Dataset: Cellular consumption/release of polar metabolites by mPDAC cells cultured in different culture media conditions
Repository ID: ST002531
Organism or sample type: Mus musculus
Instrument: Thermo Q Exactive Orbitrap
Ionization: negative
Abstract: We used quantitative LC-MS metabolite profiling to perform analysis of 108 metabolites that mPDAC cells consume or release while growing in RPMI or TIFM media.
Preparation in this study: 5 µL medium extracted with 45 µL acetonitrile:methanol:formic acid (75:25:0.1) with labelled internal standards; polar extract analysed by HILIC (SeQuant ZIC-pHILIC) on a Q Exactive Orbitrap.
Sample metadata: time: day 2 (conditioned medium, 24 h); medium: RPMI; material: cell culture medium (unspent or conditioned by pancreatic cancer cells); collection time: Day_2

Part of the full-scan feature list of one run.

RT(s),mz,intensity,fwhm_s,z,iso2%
578,165.042,7.8e4,13,-,-
578,215.063,7.1e4,9,-,-
578,113.027,6.0e4,6,-,-
578,115.005,5.7e4,7,-,-
578,332.099,5.5e4,12,-,-
578,221.014,4.2e4,13,-,-
578,97.030,4.2e4,20,-,-
578,163.051,3.9e4,20,-,-
578,260.974,3.6e4,11,-,-
578,213.066,3.4e4,24,-,-
578,214.951,3.0e4,9,-,-
578,119.947,2.5e4,22,-,-
578,157.052,2.4e4,8,-,-
578,389.090,2.4e4,9,-,-
578,163.000,2.1e4,9,-,-
579,105.039,1.9e5,28,-,-
579,264.074,1.8e5,18,-,-
579,194.047,1.5e5,11,-,-
579,96.985,1.3e5,107,-,-
579,239.025,1.2e5,14,-,-
579,74.024,1.2e5,18,-,-
579,136.053,6.3e4,28,-,-
579,73.030,5.9e4,14,-,-
579,203.019,5.4e4,13,-,-
579,99.046,5.0e4,34,-,-
579,215.117,4.7e4,18,-,-
579,87.046,4.6e4,21,-,-
579,215.071,4.3e4,14,-,-
579,553.829,4.2e4,8,-,-
579,187.043,3.8e4,8,-,-
579,81.046,3.3e4,33,-,-
579,138.008,2.7e4,26,-,-
580,463.097,2.2e5,20,-,-
580,201.040,1.6e5,18,-,-
580,381.104,1.6e5,18,-,-
580,153.018,1.2e5,19,-,-
580,115.041,9.1e4,27,-,-
580,225.063,7.3e4,26,-,-
580,132.924,7.2e4,25,-,-
580,462.100,6.7e4,22,-,-
580,243.057,6.5e4,19,-,-
580,335.029,5.1e4,9,-,-
580,865.179,4.9e4,9,-,-
580,96.974,4.8e4,9,-,-
580,257.035,4.8e4,14,-,-
580,569.155,4.3e4,11,-,-
580,188.454,3.3e4,7,-,-
580,205.875,3.0e4,42,-,-
580,387.124,2.8e4,12,-,-
580,74.197,2.8e4,14,-,-
580,107.594,2.7e4,24,-,-
580,133.802,2.2e4,22,-,-
580,182.076,2.1e4,11,-,-
581,546.176,1.9e5,14,-,-
581,553.192,1.2e5,17,-,-
581,83.015,1.1e5,11,-,-
581,360.013,7.3e4,32,-,-
581,638.031,7.1e4,22,-,-
581,321.083,6.3e4,7,-,-
581,417.191,5.1e4,24,-,-
581,362.011,4.9e4,24,-,-
581,277.035,4.2e4,18,-,-
581,184.074,4.2e4,22,-,-
581,227.528,3.1e4,16,-,-
581,256.238,3.1e4,12,-,-
581,85.251,3.0e4,39,-,-
581,215.077,2.9e4,11,-,-
581,115.956,2.6e4,13,-,-
581,312.354,2.6e4,34,-,-
581,137.957,2.1e4,9,-,-
583,245.030,6.9e4,15,-,-
583,205.037,6.1e4,37,-,-
583,275.120,4.4e4,12,-,-
583,189.078,3.9e4,20,-,-
583,552.195,3.8e4,14,-,-
583,99.009,2.8e4,7,-,-
583,85.187,2.8e4,18,-,-
583,263.053,2.7e4,13,-,-
583,343.065,2.4e4,5,-,-
583,78.766,2.0e4,7,-,-
584,282.067,1.1e5,14,-,-
584,347.110,1.1e5,8,-,-
584,204.058,9.7e4,39,-,-
584,179.066,6.0e4,12,-,-
584,94.972,4.8e4,25,-,-
584,166.064,4.2e4,15,-,-
584,141.006,2.2e4,12,-,-
584,71.795,2.2e4,9,-,-
585,162.050,2.2e5,24,-,-
585,149.056,1.2e5,25,-,-
585,445.086,9.9e4,25,-,-
585,227.067,8.9e4,7,-,-
585,385.119,6.9e4,14,-,-
585,80.966,5.0e4,8,-,-
585,535.159,4.6e4,8,-,-
585,287.088,3.8e4,7,-,-
585,107.036,3.2e4,29,-,-
585,115.029,3.1e4,27,-,-
585,104.413,3.0e4,29,-,-
585,123.990,2.8e4,13,-,-
586,144.039,1.0e5,7,-,-
586,372.132,9.8e4,20,-,-
586,203.022,6.7e4,7,-,-
586,129.797,3.0e4,5,-,-
586,608.039,2.6e4,14,-,-
586,74.531,2.4e4,13,-,-
586,173.091,2.3e4,11,-,-
586,90.447,2.2e4,6,-,-
587,147.067,1.3e5,6,-,-
587,356.092,1.2e5,13,-,-
587,75.009,9.0e4,34,-,-
587,335.098,7.6e4,7,-,-
587,403.106,4.3e4,8,-,-
587,98.784,3.6e4,12,-,-
587,125.901,3.5e4,88,-,-
587,469.733,3.2e4,31,-,-
587,137.988,3.2e4,12,-,-
587,94.774,2.9e4,15,-,-
587,85.167,2.2e4,12,-,-
587,82.274,1.9e4,6,-,-
588,318.132,1.5e5,8,-,-
588,123.903,1.0e5,102,-,-
588,229.046,7.6e4,13,-,-
588,248.074,6.7e4,22,-,-
588,145.078,6.6e4,12,-,-
588,121.030,6.3e4,18,-,-
588,555.159,5.8e4,9,-,-
588,172.062,5.7e4,14,-,-
588,329.141,5.6e4,8,-,-
588,638.050,5.6e4,36,-,-
588,335.007,5.5e4,8,-,-
588,753.669,4.6e4,14,-,-
588,109.041,4.5e4,18,-,-
588,411.495,3.9e4,12,-,-
588,340.114,3.8e4,7,-,-
588,171.067,3.8e4,19,-,-
588,541.273,3.2e4,24,-,-
588,586.768,2.8e4,17,-,-
588,91.031,2.8e4,20,-,-
588,110.026,2.3e4,7,-,-
588,88.799,2.1e4,21,-,-
588,74.226,2.0e4,16,-,-
588,205.019,2.0e4,7,-,-
590,127.006,1.1e5,9,-,-
590,159.512,9.5e4,21,-,-
590,336.165,7.5e4,9,-,-
590,481.167,7.2e4,8,-,-
590,181.040,5.5e4,13,-,-
590,159.031,4.4e4,19,-,-
590,486.184,4.2e4,7,-,-
590,248.417,4.0e4,6,-,-
590,464.157,3.6e4,19,-,-
590,85.194,3.4e4,9,-,-
590,224.261,3.4e4,8,-,-
590,74.209,3.1e4,13,-,-
590,506.355,2.9e4,11,-,-
590,113.226,2.7e4,14,-,-
590,105.986,2.4e4,31,-,-
590,74.212,2.3e4,6,-,-
590,117.436,2.2e4,6,-,-
590,155.717,2.2e4,14,-,-
591,132.069,1.7e5,12,-,-
591,296.150,1.1e5,9,-,-
591,463.116,7.4e4,9,-,-
591,423.985,6.3e4,5,-,-
591,74.024,6.2e4,6,-,-
591,517.108,4.3e4,5,-,-
591,167.255,4.3e4,6,-,-
591,350.364,4.0e4,26,-,-
591,167.004,3.7e4,13,-,-
591,523.370,3.6e4,19,-,-
591,143.072,3.2e4,15,-,-
591,188.442,3.1e4,8,-,-
591,121.884,2.8e4,21,-,-
591,436.952,2.7e4,25,-,-
592,683.180,1.4e5,13,-,-
592,313.097,1.4e5,18,-,-
592,300.081,6.3e4,8,-,-
592,151.077,6.1e4,9,-,-
592,385.054,4.8e4,19,-,-
592,495.127,4.1e4,6,-,-
592,159.454,4.0e4,17,-,-
592,468.133,3.6e4,5,-,-
592,166.995,3.3e4,45,-,-
592,463.576,2.8e4,12,-,-
592,92.471,2.7e4,21,-,-
592,128.016,2.6e4,18,-,-
592,555.108,2.4e4,8,-,-
592,138.015,2.4e4,13,-,-
592,98.778,2.4e4,15,-,-
592,141.020,2.3e4,14,-,-
592,138.021,2.2e4,26,-,-
592,86.409,2.0e4,11,-,-
593,129.016,1.8e5,19,-,-
593,445.066,6.4e4,11,-,-
593,175.026,4.8e4,14,-,-
593,152.084,4.3e4,11,-,-
593,829.246,3.7e4,13,-,-
594,293.101,1.2e5,17,-,-
594,74.206,2.4e4,26,-,-
